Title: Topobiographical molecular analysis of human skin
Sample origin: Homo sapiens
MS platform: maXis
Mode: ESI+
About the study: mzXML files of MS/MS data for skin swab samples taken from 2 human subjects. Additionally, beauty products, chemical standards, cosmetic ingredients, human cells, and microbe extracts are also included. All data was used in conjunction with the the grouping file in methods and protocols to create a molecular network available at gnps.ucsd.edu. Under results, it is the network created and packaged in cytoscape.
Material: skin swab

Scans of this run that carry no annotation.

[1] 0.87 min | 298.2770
M/Z	norm. int.
102.0636	6
103.0738	13
109.1019	20
110.0661	6
117.0870	7
123.1168	14
155.1375	7
164.1498	7
165.1591	7
182.1639	7
202.1886	8
237.2274	7
257.2449	100
258.2486	33
275.2556	31
276.2564	9
279.0592	7
283.1664	7

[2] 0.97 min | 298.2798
M/Z	norm. int.
95.0816	13
116.9128	7
117.0891	7
121.1007	8
131.1075	9
137.1280	8
157.1025	7
179.0672	9
182.0754	8
239.2377	18
257.2490	100
258.2489	19
275.2237	8
275.2544	41
279.0531	13
279.1195	8
279.1627	9
288.1294	8

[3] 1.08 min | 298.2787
M/Z	norm. int.
109.1004	5
111.1178	5
117.0862	5
123.1136	7
125.0944	5
135.1170	5
137.1294	8
159.1376	6
165.1633	5
201.1818	5
219.2084	6
221.2270	6
237.2172	7
239.2352	17
240.2384	7
257.2466	100
258.2495	31
275.2584	10

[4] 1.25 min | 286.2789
M/Z	norm. int.
103.0754	86
125.0991	45
139.1147	28
146.1202	28
149.1315	49
153.1236	45
159.1376	47
163.1461	41
177.1585	50
183.8747	28
187.1690	57
201.1830	33
215.1959	39
229.2157	37
247.2422	41
257.2482	29
265.2486	32
286.2791	100

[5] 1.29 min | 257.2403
M/Z	norm. int.
93.0699	45
103.0742	48
111.1157	67
115.0735	38
117.0913	100
125.0932	33
135.1134	33
139.1024	40
149.0936	38
149.1300	33
153.1334	33
159.1301	35
167.1437	65
174.1557	68
177.1636	60
196.9870	38
199.0068	33
209.1052	45

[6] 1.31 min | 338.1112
M/Z	norm. int.
139.0509	40
141.1146	40
165.0938	46
177.1014	40
183.0940	37
205.0964	37
225.1568	48
254.1518	50
319.0792	40
321.2100	38
336.1238	40
338.1145	100

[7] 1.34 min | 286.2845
M/Z	norm. int.
95.0857	24
97.0995	24
103.0741	56
117.0909	40
121.1008	33
131.1077	28
139.1138	37
149.1324	29
153.1243	29
159.1337	31
163.1439	27
173.1488	29
181.1564	24
187.1676	32
201.1834	39
209.1907	31
215.1992	37
286.2809	100

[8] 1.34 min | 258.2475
M/Z	norm. int.
99.0790	50
109.0983	52
111.0769	50
115.0714	80
118.0917	62
123.1146	57
125.0925	52
132.0974	82
139.1118	52
161.1402	65
164.1447	52
173.1490	55
189.1282	65
205.1793	52
219.2101	70
240.2346	100
249.0429	52
258.2515	70

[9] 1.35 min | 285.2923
M/Z	norm. int.
95.0824	30
97.0676	45
103.0729	100
107.0871	35
109.1004	48
117.0904	35
125.1000	44
135.1134	33
139.1115	48
153.1249	46
159.1325	42
173.1541	58
181.1564	33
187.1658	59
215.1985	61
229.2146	29
243.2285	35
247.2406	52

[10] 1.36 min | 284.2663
M/Z	norm. int.
103.0743	88
111.0794	59
111.1154	89
117.0899	62
125.0944	100
129.0961	52
139.1095	79
153.1276	73
159.1351	55
163.1485	71
187.1662	57
205.1930	59
215.1944	59
226.1511	46
229.2156	68
243.2324	46
247.2386	45
253.0719	48

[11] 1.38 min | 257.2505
M/Z	norm. int.
89.0594	6
97.1005	6
103.0732	7
107.0830	8
111.0792	13
113.0627	6
121.1031	8
129.0888	8
131.1073	8
145.1221	13
149.1306	11
153.1260	10
159.1376	10
163.0736	10
173.1491	6
187.1643	10
215.1916	8
257.2466	100

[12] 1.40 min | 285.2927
M/Z	norm. int.
91.0542	45
95.0844	78
103.0754	100
117.0899	79
121.1010	44
135.1156	59
139.1078	73
145.1173	48
149.1301	45
153.1237	59
163.1479	49
173.1540	62
187.1655	78
201.1846	62
215.1972	80
229.2094	56
247.2390	57
265.2510	85

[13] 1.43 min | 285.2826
M/Z	norm. int.
101.0592	36
103.0744	100
121.1001	34
125.0947	45
135.1175	43
139.1106	40
145.1214	39
149.1316	54
159.1378	39
163.1471	46
177.1587	34
181.1552	36
187.1697	44
201.1827	55
215.1998	60
229.2151	52
247.2363	30
265.2495	32

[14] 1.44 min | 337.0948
M/Z	norm. int.
166.0786	76
181.1029	100
200.0627	84
257.2416	80
277.0441	80
334.2853	84
335.1216	60

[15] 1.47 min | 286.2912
M/Z	norm. int.
103.0744	100
112.0796	40
117.0919	62
123.0778	56
123.1146	67
126.1002	51
136.1194	53
137.1303	42
143.1362	47
145.1207	65
164.1396	42
167.1404	78
195.1675	67
201.1833	42
215.0752	42
215.1970	73
247.2326	47
257.1396	44

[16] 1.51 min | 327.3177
M/Z	norm. int.
95.0820	5
97.0982	5
109.1020	11
111.0780	5
117.0913	5
123.1145	5
129.1097	5
143.1054	11
168.9478	5
188.1726	9
247.2391	6
262.9039	6
267.2648	15
268.2539	9
285.2764	100
286.2829	21
303.2855	27
304.2904	15

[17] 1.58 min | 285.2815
M/Z	norm. int.
97.0638	27
97.1022	40
103.0744	77
104.0801	35
117.0889	48
121.0973	36
131.1039	39
135.1178	26
139.1111	35
157.1175	33
163.1537	36
173.1538	42
181.1550	30
187.1695	38
195.1746	37
201.1847	47
215.1982	100
244.2377	33

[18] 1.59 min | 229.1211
M/Z	norm. int.
91.0536	7
99.0454	7
103.0785	12
109.0988	9
113.9650	7
115.0543	7
116.0783	8
118.0861	47
119.0854	7
131.0483	13
148.0950	8
149.0589	10
163.9399	10
169.0485	8
183.1119	100
184.1144	28
186.9534	20
187.9162	7

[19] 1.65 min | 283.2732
M/Z	norm. int.
97.0649	38
103.0732	100
109.0988	39
111.1154	33
117.0896	36
121.1003	34
135.1147	30
139.1103	40
149.1324	66
153.1265	57
159.1344	44
163.1465	29
167.1416	63
181.1574	35
215.1992	51
229.2157	53
243.2321	35
247.2378	41

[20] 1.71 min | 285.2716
M/Z	norm. int.
103.0755	99
112.0817	39
117.0897	39
121.0997	83
123.1143	51
125.0946	84
131.1057	35
135.1178	60
139.1117	78
149.1341	100
153.1254	66
173.1505	70
187.1672	79
201.1845	43
205.1835	36
215.1988	68
265.2516	47
266.2507	70

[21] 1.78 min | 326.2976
M/Z	norm. int.
95.0836	3
111.1162	7
121.1001	6
123.1159	3
139.1095	4
185.1601	4
201.1821	5
213.1843	6
229.2266	4
233.2095	6
249.2588	5
267.2704	15
268.2721	7
285.2769	100
286.2814	32
287.2823	7
303.2858	20
304.2884	7

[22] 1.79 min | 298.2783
M/Z	norm. int.
103.0745	10
109.1005	13
113.1303	5
125.1295	6
139.1093	6
171.1072	5
178.0577	5
221.2224	7
226.1213	5
237.2080	6
239.2375	14
257.2466	100
258.2514	36
259.0305	5
275.2555	21
276.2571	15
277.0872	5
279.1064	6

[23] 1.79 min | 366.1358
M/Z	norm. int.
166.0812	11
185.1304	11
239.0733	11
329.1003	11
347.1994	11
348.9279	11
364.0815	11
364.1630	10
366.1365	100

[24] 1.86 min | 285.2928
M/Z	norm. int.
97.0668	42
103.0750	68
111.0801	77
117.0885	55
125.0954	61
139.1093	69
145.1236	61
149.1315	63
163.1466	61
173.1514	100
177.1640	60
187.1628	63
201.1845	60
215.2003	90
243.2325	85
247.2352	60
265.2477	50
283.1522	69

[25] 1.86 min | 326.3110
M/Z	norm. int.
95.0853	4
97.1001	9
109.0973	6
110.0744	4
111.1140	4
117.0891	6
127.1464	4
137.1289	7
151.1475	6
201.1835	5
211.2033	4
266.2619	6
267.2684	19
268.2723	6
285.2771	100
286.2815	21
303.2871	19
304.2927	9

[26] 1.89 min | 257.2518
M/Z	norm. int.
97.0963	32
103.0730	100
107.0892	23
109.0990	25
111.0814	38
117.0886	52
121.1022	47
131.1053	39
139.1123	24
149.1318	26
153.1285	26
157.1051	22
157.1375	23
163.1435	27
173.1501	47
181.1592	24
219.2086	31
239.1470	71

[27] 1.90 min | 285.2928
M/Z	norm. int.
75.0432	45
103.0719	87
125.0945	100
134.9761	51
135.1309	57
139.1119	45
153.1262	49
163.1494	74
173.1512	77
182.1963	47
184.8870	49
187.1670	74
190.1166	49
210.1962	47
215.1967	64
218.0127	47
252.8918	51
283.1505	70

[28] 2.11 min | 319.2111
M/Z	norm. int.
111.0800	5
124.9953	4
132.1111	4
133.0244	5
158.0809	4
171.0991	100
172.1015	16
172.1334	4
178.0657	4
179.0300	5
182.0594	4
188.1234	5
205.0967	5
231.0448	5
233.1377	5
253.1036	5
299.0230	5
304.1744	5

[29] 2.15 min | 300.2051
M/Z	norm. int.
109.0977	14
113.1330	8
117.0883	8
133.0855	30
137.0572	40
177.1135	23
201.1763	9
229.0847	9
239.2373	34
257.2457	100
258.2500	36
268.0805	9
275.2531	19
276.2567	9
283.1720	60
284.1809	14
285.2693	12
298.1333	14

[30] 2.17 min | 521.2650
M/Z	norm. int.
93.0699	68
125.0331	59
139.0532	59
171.0926	57
193.9738	51
209.0735	57
224.9926	54
268.0642	54
280.0205	57
321.1920	65
335.1220	57
337.1056	100
339.1009	54
410.6606	62
437.0500	54
483.2357	68
484.2064	54
505.9118	54

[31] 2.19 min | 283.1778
M/Z	norm. int.
103.0752	76
121.0998	70
131.1076	59
133.0855	100
135.1162	71
139.1150	59
153.1245	56
159.1430	78
177.1132	71
177.1631	67
187.1691	52
210.1155	49
215.1989	48
229.2155	52
239.1463	60
243.2267	67
263.1392	67
265.1434	51

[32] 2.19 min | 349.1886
M/Z	norm. int.
110.0327	23
113.0183	14
119.0832	14
125.0265	16
125.0573	25
129.0712	17
139.0389	17
153.0518	30
154.0599	27
155.1797	14
156.0353	14
185.0804	100
186.0818	29
214.0793	15
229.1027	14
253.0340	14
259.0657	16
340.1194	14

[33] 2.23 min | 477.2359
M/Z	norm. int.
110.0682	9
137.0583	12
149.0620	14
152.0455	9
154.0771	8
176.1090	8
181.0869	13
182.0605	12
186.0838	9
194.0636	10
209.0835	18
227.0886	22
251.0865	11
263.0780	10
281.0999	13
299.1109	12
442.9679	9
477.2301	100

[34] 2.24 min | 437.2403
M/Z	norm. int.
129.1006	9
132.0814	5
142.0537	5
171.0656	5
171.1072	5
229.0546	6
238.0293	6
250.0134	6
251.1225	12
277.1733	5
303.0764	5
310.1608	6
329.2050	5
418.2008	6
421.2353	5
435.2095	6
435.2729	5
437.2343	100

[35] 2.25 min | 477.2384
M/Z	norm. int.
115.0380	43
134.0491	30
139.0749	33
153.0571	51
169.0525	30
169.0847	33
182.0602	57
185.0804	48
209.0787	100
213.0682	30
227.0913	54
251.0907	35
281.0985	41
317.1189	54
376.1949	32
456.2312	32
472.2028	32
475.2362	35

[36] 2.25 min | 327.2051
M/Z	norm. int.
97.0928	8
99.0138	8
107.0440	10
110.1078	8
117.0882	10
133.0846	15
137.1304	9
198.0768	10
231.0902	9
267.2579	16
268.2716	13
283.1698	12
285.2763	100
286.2784	25
303.2885	32
312.1984	10
325.1591	14
327.2023	12

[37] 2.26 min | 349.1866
M/Z	norm. int.
99.0454	5
120.0790	4
125.0570	7
137.0606	5
139.0384	7
155.0609	4
185.0786	21
186.0804	5
188.0991	4
193.1025	3
196.1173	4
199.0965	4
219.0825	4
251.0928	4
263.0747	3
331.1413	4
347.2550	4
349.1823	100

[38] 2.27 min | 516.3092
M/Z	norm. int.
105.0356	9
111.0403	15
133.0828	18
161.0872	9
195.0663	9
248.0368	10
261.0632	10
267.1081	10
281.0995	9
305.1574	15
331.1123	8
396.1143	10
411.2206	12
436.2191	13
455.2436	9
462.1388	8
469.1532	8
499.2730	100

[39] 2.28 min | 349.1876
M/Z	norm. int.
110.0724	19
111.0445	20
116.0781	18
125.0585	27
125.9865	17
153.0539	34
154.0677	20
154.1191	15
155.0659	15
174.9831	15
175.0673	15
185.0804	100
188.1126	18
211.0816	31
216.9543	19
248.0337	17
311.1315	17
347.1551	17

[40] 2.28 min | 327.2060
M/Z	norm. int.
109.1005	11
111.0780	7
115.0842	8
129.1029	7
133.0821	22
149.1446	8
155.0312	8
156.0751	7
177.1129	11
184.1525	9
267.2618	9
285.2783	100
286.2811	21
287.2881	9
303.2861	19
304.2966	7
307.1629	8
325.1591	7

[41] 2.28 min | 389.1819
M/Z	norm. int.
116.9623	5
133.0843	13
149.0280	6
150.0224	6
177.1116	24
178.1163	6
202.0559	7
207.1389	9
221.1409	6
222.1359	8
277.0641	6
286.0881	6
328.2003	11
331.1161	6
371.2265	49
372.2321	9
387.1831	6
389.1775	100

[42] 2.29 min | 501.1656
M/Z	norm. int.
99.0336	19
125.0554	21
133.0910	22
151.0933	20
186.0925	21
208.0084	19
212.0769	21
219.1179	19
281.0562	20
297.1318	19
301.1171	19
305.1525	37
338.1059	21
393.2036	20
421.1415	20
437.2341	19
473.2317	21
499.2724	100

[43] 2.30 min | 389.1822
M/Z	norm. int.
127.0868	10
133.0845	47
168.9918	9
173.1261	8
177.1089	27
178.1136	10
207.2092	9
208.1375	8
219.0591	8
221.1350	10
225.0762	10
239.1503	8
240.1290	8
309.1324	8
371.2277	47
372.2321	21
387.2324	9
389.1773	100

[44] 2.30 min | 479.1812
M/Z	norm. int.
125.0590	10
133.0469	10
153.0531	11
166.0612	13
182.0541	19
184.0770	12
185.0807	34
194.0588	22
197.0775	11
209.0789	37
227.0890	54
251.0897	16
281.0979	42
299.1113	15
300.1174	11
311.1120	17
317.1194	16
477.2307	100

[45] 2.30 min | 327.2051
M/Z	norm. int.
103.0735	11
116.0653	7
133.0837	21
152.0627	7
154.1340	7
177.1083	23
185.0818	7
187.1268	7
195.1210	8
208.9443	7
267.2663	10
285.1374	9
285.2779	100
286.2811	35
287.2799	11
297.8898	7
303.2838	18
304.2834	10

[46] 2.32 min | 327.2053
M/Z	norm. int.
107.0481	9
109.1005	14
133.0851	36
134.0895	11
177.1112	20
215.1950	9
223.2010	9
229.2142	9
239.1433	8
245.1148	9
249.2542	9
267.2669	14
268.2718	8
283.1734	12
285.2764	100
286.2788	28
303.2898	16
325.1616	10

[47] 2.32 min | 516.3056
M/Z	norm. int.
112.0756	6
121.0811	6
124.0503	9
170.0583	6
181.0496	6
195.1164	6
245.9872	7
261.1340	7
268.0741	7
287.0946	7
305.1687	12
367.1917	6
411.2151	6
431.2466	6
432.7632	6
499.2739	100
500.2809	20
512.9348	7

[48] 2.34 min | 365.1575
M/Z	norm. int.
111.0403	49
121.0417	25
123.0403	30
139.0813	25
144.0678	25
157.0502	36
167.0691	30
203.0660	29
253.1099	25
259.0433	28
299.2260	32
304.1710	28
319.1713	26
341.0166	26
343.2027	28
362.2453	26
362.8761	28
363.1624	100

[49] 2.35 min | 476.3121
M/Z	norm. int.
133.0861	22
177.1084	28
179.0088	12
205.0854	12
221.1377	20
228.1349	15
237.1315	12
265.1524	13
275.0854	12
293.1017	14
306.1613	15
308.0915	12
327.1953	19
456.2451	22
456.2926	13
459.2788	100
460.2823	32
470.1315	16

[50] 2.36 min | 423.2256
M/Z	norm. int.
97.0375	6
107.0564	6
110.0683	7
143.0816	6
150.0979	5
196.0840	6
208.0572	6
214.9792	6
230.9663	6
238.1122	6
239.1534	6
246.1742	8
251.1307	7
263.1555	6
265.1298	6
272.1323	6
402.2436	6
423.2200	100

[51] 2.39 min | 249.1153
M/Z	norm. int.
141.0702	8
144.0512	10
157.0205	9
162.0932	12
176.0553	11
189.0497	10
191.1016	17
203.0750	9
225.0614	12
226.9548	8
229.1022	6
232.0767	13
233.0719	12
233.1540	8
247.0271	8
247.1013	8
249.1126	100

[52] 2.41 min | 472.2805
M/Z	norm. int.
133.0843	58
155.0715	9
177.1116	29
184.0885	9
199.0951	8
207.1177	8
217.1052	13
221.1060	8
221.1343	11
261.1244	8
283.1791	10
320.0957	9
323.1728	12
455.2472	100
456.2551	13
457.2481	9
459.2782	78
472.2798	12

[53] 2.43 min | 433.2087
M/Z	norm. int.
133.0856	5
133.1208	1
135.0893	1
175.0988	1
177.1104	9
203.1397	1
221.1356	3
265.1620	2
283.1743	3
303.0867	2
327.2004	3
371.2239	2
415.2525	26
416.2575	6
417.2581	2
418.2661	1
431.1243	2
433.2030	100

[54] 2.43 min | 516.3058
M/Z	norm. int.
111.0424	8
125.0598	8
151.1006	8
176.0974	8
177.1080	10
240.1536	8
254.1390	9
261.1263	11
265.1620	10
269.1428	8
318.0960	8
366.1443	11
412.2253	8
456.1661	9
499.2727	100
500.2808	24
501.2679	14
516.3036	38

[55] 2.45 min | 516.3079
M/Z	norm. int.
128.0883	7
143.1196	6
177.1123	10
199.1246	6
212.0942	6
227.1089	8
239.1504	6
256.0378	6
261.1298	7
305.1565	10
327.1448	6
437.2323	8
488.7230	7
499.2726	100
499.3462	11
500.2726	20
501.2742	10
513.2001	6

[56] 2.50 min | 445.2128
M/Z	norm. int.
105.0675	6
111.0430	7
117.0699	5
123.0779	4
133.0851	7
143.0840	4
191.1104	5
193.0877	4
217.1203	5
235.1305	8
237.1040	4
247.1332	15
261.1051	4
265.1422	100
266.1467	20
268.0807	4
283.1495	6
347.2626	5

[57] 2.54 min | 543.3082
M/Z	norm. int.
99.0454	22
131.0665	25
133.0841	65
155.0720	50
175.0935	20
177.1104	96
181.0483	23
261.1256	39
287.1455	45
301.1583	37
305.1583	100
306.1645	31
317.1357	22
331.1771	24
349.1815	34
367.1949	26
455.2431	47
499.2671	44

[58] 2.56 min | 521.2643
M/Z	norm. int.
94.0738	11
133.0842	20
141.0744	14
177.1088	23
191.1047	13
219.1029	14
279.1827	13
291.1239	12
309.2003	21
323.0689	12
337.0978	14
401.0481	11
415.2516	13
501.2772	21
503.3053	100
504.3058	28
518.7413	12
519.1408	13

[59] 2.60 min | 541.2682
M/Z	norm. int.
133.0868	100
155.0706	49
177.1104	86
181.0498	75
193.0998	62
195.0913	46
243.1174	62
257.1351	54
267.1276	55
267.1525	57
305.1601	68
331.1749	45
349.1815	60
437.2383	42
455.2445	72
476.9454	45
499.2820	65
539.1896	48

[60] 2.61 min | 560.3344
M/Z	norm. int.
99.0408	7
111.0435	4
133.0854	8
155.0688	5
177.1099	10
243.1196	5
257.1335	4
261.1337	4
287.1497	4
305.1565	7
313.1583	3
385.1571	4
393.2175	4
455.2451	5
499.2711	6
543.2997	100
544.3027	31
545.3044	7

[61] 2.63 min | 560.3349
M/Z	norm. int.
99.0425	4
133.0829	4
177.1120	4
199.0950	5
219.1208	3
221.1395	7
231.0528	4
261.1318	5
305.1581	7
411.2204	4
438.2273	4
455.2516	5
481.2668	4
499.2874	5
543.2986	100
544.3029	24
545.3049	7
560.3273	69

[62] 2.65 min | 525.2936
M/Z	norm. int.
139.0837	1
157.0453	1
177.0617	1
177.1079	1
189.0901	1
210.1242	1
219.0996	2
223.0911	1
283.1768	1
290.1683	1
317.1441	1
505.3099	3
518.9137	1
521.2510	1
522.2604	28
522.3411	2
523.2626	13
525.2868	100

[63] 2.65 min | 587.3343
M/Z	norm. int.
99.0423	36
133.0851	71
155.0672	40
177.1088	85
199.0949	45
243.1245	60
261.1310	53
283.1740	47
287.1512	52
305.1598	100
306.1601	39
309.1833	37
331.1746	65
349.1797	37
394.7150	32
481.2593	39
521.2682	47
543.2933	57

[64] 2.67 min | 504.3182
M/Z	norm. int.
131.0484	11
133.0850	100
134.0869	13
175.0976	9
177.1115	87
178.1145	9
181.0451	11
221.1369	48
265.1653	23
266.1696	11
284.1847	8
309.1935	12
353.2136	9
371.2226	17
459.2790	35
460.2852	12
485.3066	9
501.2765	11

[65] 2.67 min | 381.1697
M/Z	norm. int.
98.9742	9
121.0381	16
139.0486	7
141.0532	8
145.0886	9
193.0916	8
212.1435	8
233.0149	10
249.1842	11
279.1198	8
318.1796	11
319.1550	8
347.1700	9
361.0343	9
361.1492	15
363.1557	32
379.1947	9
381.1680	100

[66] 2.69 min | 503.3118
M/Z	norm. int.
89.0568	6
131.0678	8
133.0852	100
134.0865	14
175.0952	11
177.1107	86
178.1159	12
219.1228	6
221.1360	24
222.1416	9
239.1454	8
265.1650	12
283.1745	9
309.1846	11
353.2144	11
415.2558	7
459.2779	15
503.3062	78

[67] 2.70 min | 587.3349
M/Z	norm. int.
99.0425	7
133.0844	17
156.0691	7
177.1094	19
199.0960	15
217.1051	6
219.1191	7
221.1349	8
243.1214	7
287.1460	7
305.1530	9
331.1762	7
349.1848	10
393.2096	8
394.2168	7
543.2964	7
585.2853	7
587.3278	100

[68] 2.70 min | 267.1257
M/Z	norm. int.
115.0531	8
116.0587	6
128.0625	4
129.0686	11
131.0860	4
141.0682	5
144.0532	8
145.0621	5
159.0791	9
161.0558	4
187.0737	11
189.0881	5
219.0981	10
221.1158	5
231.0964	4
249.1108	100
250.1144	19
251.1203	7

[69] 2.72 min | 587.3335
M/Z	norm. int.
131.0677	7
133.0842	21
151.0934	5
155.0703	11
177.1104	12
178.1139	6
221.1369	10
239.1489	7
265.1673	6
283.1715	6
305.1579	22
349.1842	11
437.2379	8
499.2855	9
543.2975	7
569.3279	7
585.2876	30
587.3268	100

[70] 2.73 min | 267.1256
M/Z	norm. int.
108.0543	8
109.1005	7
116.0615	16
127.0532	6
130.0716	7
144.0583	7
161.0563	10
187.0743	14
188.1126	6
189.0891	11
204.9489	7
215.0696	7
229.9312	8
249.1105	100
250.1133	18
258.0798	7
265.1017	9
265.1379	16

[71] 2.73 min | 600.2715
M/Z	norm. int.
99.0476	4
125.0577	4
133.0833	4
163.1022	4
221.1301	5
233.1136	6
249.1112	38
250.1110	6
251.1253	6
267.1212	16
289.0743	4
331.1487	4
365.1495	4
393.2156	7
437.2375	7
455.2610	5
543.3007	7
587.3270	100

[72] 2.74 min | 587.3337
M/Z	norm. int.
99.0423	7
133.0852	16
155.0686	14
177.1119	8
195.1206	5
199.0914	6
217.1068	5
243.1222	7
261.1283	5
283.1733	6
287.1477	6
305.1619	9
309.1866	5
313.1301	5
349.1876	5
499.2715	8
585.2876	36
587.3273	100

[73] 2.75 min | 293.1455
M/Z	norm. int.
126.1115	10
145.0184	12
147.0493	8
161.0595	9
175.0958	9
177.1146	11
188.0744	9
189.0490	16
197.1014	9
205.0855	10
225.0839	9
233.0697	25
269.1169	9
271.1393	9
274.1732	9
282.0770	10
291.1258	100
293.1422	77

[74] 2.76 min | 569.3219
M/Z	norm. int.
133.0826	1
181.0508	1
199.0938	1
219.0967	1
267.1188	1
293.1357	1
361.1667	1
409.1713	1
530.0093	1
549.3434	3
550.3394	1
565.2752	1
566.2855	17
566.3610	3
567.2888	10
567.3637	1
569.3143	100
